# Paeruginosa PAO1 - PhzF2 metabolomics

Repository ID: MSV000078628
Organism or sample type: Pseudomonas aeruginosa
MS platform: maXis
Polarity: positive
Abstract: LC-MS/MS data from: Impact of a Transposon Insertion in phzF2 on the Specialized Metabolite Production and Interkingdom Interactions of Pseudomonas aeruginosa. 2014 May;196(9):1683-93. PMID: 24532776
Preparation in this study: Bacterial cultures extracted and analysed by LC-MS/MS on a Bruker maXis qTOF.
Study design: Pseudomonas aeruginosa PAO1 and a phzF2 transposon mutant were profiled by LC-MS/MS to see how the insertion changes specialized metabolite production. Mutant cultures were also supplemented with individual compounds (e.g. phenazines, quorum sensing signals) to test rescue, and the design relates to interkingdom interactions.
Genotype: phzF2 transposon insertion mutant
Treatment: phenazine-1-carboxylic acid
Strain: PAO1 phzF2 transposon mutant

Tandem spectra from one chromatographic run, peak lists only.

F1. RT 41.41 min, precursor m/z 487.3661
487.362 [1.000]; 149.023 [0.017]; 453.224 [0.016]; 453.368 [0.015]; 340.162 [0.015]; 364.330 [0.014]; 485.323 [0.013]; 447.281 [0.010]; 485.375 [0.010]

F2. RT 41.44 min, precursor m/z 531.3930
531.388 [1.000]; 226.958 [0.067]; 158.964 [0.058]; 212.080 [0.052]; 529.382 [0.052]; 123.939 [0.050]; 211.044 [0.043]; 293.146 [0.041]; 381.361 [0.041]; 230.944 [0.039]
489.261 [0.039]; 329.239 [0.037]; 488.368 [0.037]; 393.210 [0.024]

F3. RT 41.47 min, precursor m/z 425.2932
425.290 [1.000]; 315.120 [0.114]; 301.140 [0.081]; 167.107 [0.075]; 423.199 [0.060]; 147.989 [0.057]

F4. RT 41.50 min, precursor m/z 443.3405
158.962 [1.000]; 377.207 [1.000]; 441.355 [0.962]; 273.142 [0.884]; 306.154 [0.884]; 284.272 [0.807]; 301.147 [0.807]; 385.290 [0.769]; 315.155 [0.731]; 441.294 [0.731]
441.226 [0.500]

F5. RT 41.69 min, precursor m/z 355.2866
355.282 [1.000]; 340.361 [0.114]; 293.266 [0.089]; 260.168 [0.073]; 97.046 [0.070]; 199.039 [0.063]

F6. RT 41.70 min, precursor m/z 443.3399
443.335 [1.000]; 441.316 [0.053]; 305.159 [0.026]; 415.215 [0.020]; 341.029 [0.019]; 440.227 [0.019]; 149.026 [0.018]

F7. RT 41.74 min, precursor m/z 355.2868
355.283 [1.000]; 296.307 [0.089]; 340.351 [0.062]; 353.363 [0.060]; 296.287 [0.048]

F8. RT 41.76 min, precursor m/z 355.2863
355.284 [1.000]; 125.135 [0.060]; 338.343 [0.057]

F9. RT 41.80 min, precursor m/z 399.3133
399.311 [1.000]; 397.254 [0.057]; 129.990 [0.049]; 283.260 [0.049]

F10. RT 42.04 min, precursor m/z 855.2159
855.211 [1.000]; 184.074 [0.184]; 355.076 [0.109]; 226.949 [0.105]; 242.922 [0.096]; 362.930 [0.092]; 357.067 [0.088]; 430.101 [0.076]; 853.206 [0.076]; 223.068 [0.074]
297.081 [0.072]; 432.079 [0.068]; 378.905 [0.064]; 371.105 [0.059]; 853.166 [0.055]; 446.891 [0.053]; 130.097 [0.046]; 498.889 [0.046]; 409.304 [0.044]; 520.219 [0.044]
232.907 [0.041]; 310.917 [0.039]; 428.956 [0.039]; 853.284 [0.039]; 227.954 [0.037]; 265.101 [0.037]; 373.095 [0.037]; 374.095 [0.037]

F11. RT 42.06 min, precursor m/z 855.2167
855.210 [1.000]; 356.072 [0.120]; 430.923 [0.112]; 184.074 [0.082]; 299.071 [0.082]; 371.111 [0.082]; 372.095 [0.082]; 226.951 [0.080]; 355.078 [0.074]; 515.887 [0.074]
361.033 [0.070]; 446.115 [0.070]; 225.062 [0.066]; 310.914 [0.062]; 373.100 [0.062]; 853.177 [0.058]; 301.059 [0.056]; 431.088 [0.054]; 158.966 [0.052]; 196.073 [0.046]
281.057 [0.046]; 221.089 [0.044]; 449.136 [0.044]; 267.007 [0.042]; 294.946 [0.042]; 474.373 [0.042]; 357.074 [0.040]; 377.976 [0.040]

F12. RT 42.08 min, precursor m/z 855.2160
855.208 [1.000]; 371.099 [0.139]; 226.953 [0.118]; 356.070 [0.097]; 373.096 [0.088]; 355.066 [0.070]; 242.927 [0.067]; 430.917 [0.062]; 310.912 [0.059]; 446.130 [0.059]
447.107 [0.057]; 184.074 [0.053]; 224.055 [0.053]; 372.087 [0.045]; 359.034 [0.041]; 362.938 [0.041]; 357.069 [0.038]; 582.845 [0.037]; 445.126 [0.035]; 294.938 [0.033]
344.016 [0.033]; 372.120 [0.033]; 386.983 [0.033]; 432.091 [0.033]; 185.068 [0.032]; 374.106 [0.032]; 514.889 [0.032]; 638.834 [0.032]

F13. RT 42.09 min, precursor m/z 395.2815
393.208 [1.000]; 149.025 [0.065]; 395.277 [0.060]; 129.985 [0.055]; 211.133 [0.055]; 127.117 [0.050]

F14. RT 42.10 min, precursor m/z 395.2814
393.209 [1.000]; 395.280 [0.243]; 211.126 [0.106]; 173.037 [0.073]; 210.077 [0.070]; 212.132 [0.070]; 393.310 [0.070]; 365.263 [0.064]; 322.307 [0.061]; 145.095 [0.058]
184.070 [0.058]; 379.308 [0.049]

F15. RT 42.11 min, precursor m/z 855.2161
855.204 [1.000]; 371.102 [0.110]; 226.950 [0.083]; 373.097 [0.072]; 445.115 [0.065]; 184.075 [0.063]; 853.158 [0.063]; 223.064 [0.057]; 447.106 [0.045]; 372.097 [0.043]
357.068 [0.040]; 359.015 [0.039]; 469.322 [0.039]; 430.910 [0.037]; 514.879 [0.036]; 355.074 [0.035]; 362.920 [0.034]; 429.092 [0.033]; 167.053 [0.029]; 224.066 [0.029]
356.075 [0.028]; 447.895 [0.028]; 286.010 [0.027]; 296.984 [0.025]; 600.643 [0.025]; 222.085 [0.024]; 294.952 [0.024]; 158.958 [0.023]

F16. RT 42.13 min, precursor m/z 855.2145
223.072 [1.000]; 184.071 [0.961]; 372.105 [0.941]; 432.086 [0.941]; 430.915 [0.824]; 356.067 [0.804]; 430.087 [0.784]; 281.053 [0.765]; 362.920 [0.745]; 429.085 [0.706]
239.087 [0.647]; 242.930 [0.627]; 371.098 [0.608]; 373.097 [0.608]; 514.999 [0.608]; 853.163 [0.529]; 167.057 [0.490]; 355.066 [0.490]; 299.058 [0.471]; 225.046 [0.431]
283.048 [0.431]; 360.931 [0.431]; 515.929 [0.431]; 407.271 [0.412]; 445.135 [0.412]; 227.958 [0.392]; 229.046 [0.392]; 431.915 [0.392]

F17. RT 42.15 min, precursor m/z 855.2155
855.203 [1.000]; 373.097 [0.067]; 446.121 [0.064]; 242.923 [0.062]; 184.074 [0.052]; 356.071 [0.051]; 355.075 [0.048]; 358.068 [0.048]; 372.093 [0.047]; 357.068 [0.043]
302.060 [0.038]; 371.099 [0.037]; 447.906 [0.036]; 226.952 [0.032]; 362.936 [0.030]; 395.265 [0.030]; 429.087 [0.028]; 151.037 [0.026]; 223.061 [0.026]; 416.043 [0.026]
498.924 [0.026]; 300.057 [0.025]; 372.139 [0.025]; 413.266 [0.025]; 432.925 [0.025]; 445.975 [0.025]; 158.958 [0.023]; 284.045 [0.023]

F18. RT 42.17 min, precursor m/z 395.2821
393.213 [1.000]; 211.134 [0.142]; 207.141 [0.108]; 379.316 [0.084]; 125.002 [0.077]; 212.133 [0.074]; 393.300 [0.062]

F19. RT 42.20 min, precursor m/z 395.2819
393.212 [1.000]; 395.277 [0.314]; 211.135 [0.096]; 148.083 [0.069]; 207.097 [0.066]; 336.140 [0.066]; 279.118 [0.056]; 106.072 [0.051]; 239.150 [0.051]; 379.308 [0.040]

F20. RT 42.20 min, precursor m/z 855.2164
855.210 [1.000]; 355.071 [0.050]; 431.087 [0.044]; 853.172 [0.044]; 371.096 [0.042]; 184.072 [0.039]; 227.051 [0.039]; 430.914 [0.036]; 375.119 [0.032]; 446.118 [0.031]
373.091 [0.030]; 378.904 [0.030]; 226.950 [0.029]; 375.092 [0.029]; 429.076 [0.027]; 301.066 [0.026]; 447.118 [0.026]; 356.070 [0.025]; 343.021 [0.024]; 446.887 [0.024]
357.068 [0.024]; 362.932 [0.024]; 147.065 [0.023]; 445.108 [0.023]; 221.122 [0.019]; 223.081 [0.019]; 310.911 [0.019]; 104.105 [0.018]

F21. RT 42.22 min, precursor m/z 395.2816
393.211 [1.000]; 395.285 [0.339]; 211.132 [0.146]; 167.990 [0.078]; 264.273 [0.078]; 105.976 [0.075]; 208.136 [0.068]; 213.010 [0.068]; 281.172 [0.061]; 393.289 [0.054]
379.320 [0.047]

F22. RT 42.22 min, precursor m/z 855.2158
855.205 [1.000]; 355.070 [0.101]; 373.101 [0.074]; 372.108 [0.072]; 356.068 [0.069]; 299.060 [0.063]; 184.075 [0.052]; 357.063 [0.047]; 853.182 [0.039]; 505.111 [0.037]
378.924 [0.035]; 358.077 [0.034]; 446.876 [0.031]; 158.967 [0.030]; 223.074 [0.030]; 379.913 [0.030]; 430.909 [0.029]; 448.104 [0.029]; 294.941 [0.028]; 371.103 [0.028]
359.035 [0.025]; 447.126 [0.025]; 360.029 [0.024]; 270.977 [0.023]; 851.216 [0.023]; 333.960 [0.022]; 341.014 [0.022]; 362.033 [0.021]

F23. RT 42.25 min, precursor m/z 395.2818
393.211 [1.000]; 393.298 [0.113]; 390.956 [0.070]; 207.133 [0.067]; 372.903 [0.067]; 229.143 [0.064]; 379.304 [0.058]

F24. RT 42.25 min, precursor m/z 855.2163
855.204 [1.000]; 355.071 [0.083]; 356.071 [0.072]; 372.104 [0.067]; 371.100 [0.061]; 373.101 [0.056]; 357.069 [0.053]; 184.073 [0.046]; 362.924 [0.044]; 447.121 [0.041]
297.081 [0.037]; 358.065 [0.036]; 300.062 [0.034]; 242.929 [0.031]; 374.101 [0.031]; 445.118 [0.030]; 294.937 [0.029]; 301.061 [0.027]; 281.044 [0.026]; 299.065 [0.026]
430.084 [0.026]; 361.036 [0.024]; 446.108 [0.024]; 853.160 [0.023]; 853.380 [0.022]; 378.898 [0.021]; 359.025 [0.020]; 702.857 [0.020]

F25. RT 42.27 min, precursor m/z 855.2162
855.207 [1.000]; 184.072 [0.068]; 371.104 [0.061]; 372.098 [0.059]; 297.085 [0.057]; 355.074 [0.051]; 357.072 [0.048]; 356.073 [0.046]; 853.192 [0.043]; 373.101 [0.035]
430.089 [0.034]; 447.910 [0.034]; 223.065 [0.027]; 299.060 [0.026]; 446.131 [0.025]; 378.900 [0.025]; 243.096 [0.022]; 285.013 [0.022]; 359.446 [0.020]; 343.014 [0.020]
224.061 [0.019]; 359.067 [0.019]; 362.929 [0.019]; 413.263 [0.019]; 313.104 [0.018]; 341.023 [0.018]; 362.007 [0.018]; 372.155 [0.018]

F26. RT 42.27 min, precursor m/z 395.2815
393.210 [1.000]; 211.126 [0.098]; 189.010 [0.078]; 162.044 [0.075]; 261.140 [0.075]; 184.077 [0.064]; 393.137 [0.064]; 264.271 [0.051]; 393.296 [0.051]

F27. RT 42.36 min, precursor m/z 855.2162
855.203 [1.000]; 371.100 [0.059]; 357.069 [0.047]; 299.063 [0.038]; 372.102 [0.037]; 446.119 [0.031]; 355.069 [0.031]; 184.073 [0.029]; 356.067 [0.028]; 430.907 [0.022]
430.095 [0.021]; 431.085 [0.021]; 853.173 [0.020]; 223.060 [0.019]; 225.043 [0.019]; 373.101 [0.018]; 446.884 [0.018]; 447.122 [0.018]; 359.072 [0.017]; 242.922 [0.016]
342.017 [0.015]; 361.017 [0.015]; 429.095 [0.015]; 374.090 [0.015]; 375.098 [0.015]; 300.066 [0.014]; 432.094 [0.014]; 226.949 [0.013]

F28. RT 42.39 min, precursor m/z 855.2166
355.070 [1.000]; 357.065 [0.853]; 372.103 [0.853]; 226.950 [0.814]; 356.070 [0.745]; 373.097 [0.598]; 371.100 [0.578]; 223.064 [0.569]; 430.088 [0.510]; 359.027 [0.500]
446.891 [0.451]; 298.088 [0.441]; 853.191 [0.382]; 434.092 [0.373]; 432.086 [0.353]; 184.073 [0.343]; 504.105 [0.333]; 158.960 [0.324]; 240.097 [0.324]; 310.912 [0.324]
431.097 [0.324]; 445.116 [0.324]; 446.121 [0.314]; 302.060 [0.304]; 341.012 [0.304]; 360.031 [0.294]; 106.948 [0.275]; 430.916 [0.275]

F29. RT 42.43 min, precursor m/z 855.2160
855.208 [1.000]; 371.101 [0.039]; 372.106 [0.037]; 356.068 [0.028]; 431.088 [0.028]; 373.098 [0.026]; 355.066 [0.026]; 223.064 [0.024]; 357.070 [0.023]; 445.120 [0.021]
430.917 [0.018]; 447.122 [0.018]; 448.115 [0.016]; 446.879 [0.016]; 374.096 [0.014]; 184.075 [0.014]; 299.057 [0.014]; 242.924 [0.013]; 341.013 [0.013]; 283.045 [0.012]
359.063 [0.012]; 158.964 [0.011]; 343.005 [0.011]; 375.092 [0.011]; 298.084 [0.011]; 429.090 [0.011]; 167.057 [0.010]; 432.086 [0.010]

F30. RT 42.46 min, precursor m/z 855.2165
855.206 [1.000]; 355.072 [0.066]; 373.100 [0.052]; 356.072 [0.037]; 357.067 [0.033]; 853.172 [0.029]; 431.095 [0.025]; 226.954 [0.024]; 371.104 [0.022]; 184.075 [0.020]
429.087 [0.018]; 430.091 [0.017]; 853.578 [0.017]; 504.111 [0.016]; 445.126 [0.015]; 446.123 [0.015]; 299.060 [0.015]; 299.087 [0.015]; 301.058 [0.015]; 300.062 [0.014]
372.105 [0.014]; 446.890 [0.013]; 223.063 [0.013]; 430.907 [0.013]; 361.032 [0.013]; 224.068 [0.012]; 432.084 [0.011]; 505.095 [0.011]
